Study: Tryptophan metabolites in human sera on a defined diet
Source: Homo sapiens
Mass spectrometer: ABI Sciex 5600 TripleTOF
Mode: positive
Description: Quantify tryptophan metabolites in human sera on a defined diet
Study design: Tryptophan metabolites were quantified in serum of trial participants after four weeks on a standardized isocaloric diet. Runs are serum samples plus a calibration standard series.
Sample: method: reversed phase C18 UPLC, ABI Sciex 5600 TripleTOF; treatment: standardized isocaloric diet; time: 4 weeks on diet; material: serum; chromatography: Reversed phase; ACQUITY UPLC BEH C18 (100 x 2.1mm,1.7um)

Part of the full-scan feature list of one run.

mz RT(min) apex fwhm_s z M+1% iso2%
415.368 13.84 5.4e2 9 - - -
397.354 13.84 4.8e2 18 - - -
406.320 13.84 3.5e2 18 - - -
447.393 13.84 2.0e2 21 - - -
155.121 13.88 5.8e2 18 - - -
255.259 13.88 4.6e2 14 - - -
414.834 13.88 3.8e2 16 - - -
109.110 13.88 3.7e2 14 - - -
384.304 13.88 3.6e2 14 - - -
486.021 13.88 3.3e2 18 - - -
392.818 13.88 2.4e2 11 - - -
362.286 13.88 1.5e2 16 - - -
130.061 13.88 1.2e2 97 - - -
136.073 13.88 9.7e1 37 - - -
379.303 13.92 1.6e2 16 - - -
118.096 13.92 1.0e2 92 - - -
53.016 13.95 3.7e2 46 - - -
219.197 13.95 3.6e2 16 - - -
498.911 13.95 3.0e2 14 - - -
163.127 13.95 1.9e2 9 - - -
251.227 13.95 1.7e2 16 - - -
265.206 13.95 1.5e2 18 - - -
186.077 13.99 5.8e2 14 - - -
353.218 13.99 5.0e2 11 - - -
423.817 13.99 5.0e2 9 - - -
243.237 13.99 5.0e2 11 - - -
305.190 13.99 4.9e2 14 - - -
463.394 13.99 4.6e2 18 - - -
205.106 13.99 4.2e2 9 - - -
351.323 13.99 4.1e2 16 - - -
312.290 13.99 4.1e2 11 - - -
277.168 13.99 4.0e2 21 - - -
253.242 13.99 3.9e2 14 - - -
405.380 13.99 3.9e2 18 - - -
217.126 13.99 3.9e2 16 - - -
411.384 13.99 3.6e2 14 - - -
441.346 13.99 3.5e2 11 - - -
236.193 13.99 3.3e2 14 - - -
364.325 13.99 3.3e2 14 - - -
203.186 13.99 3.1e2 21 - - -
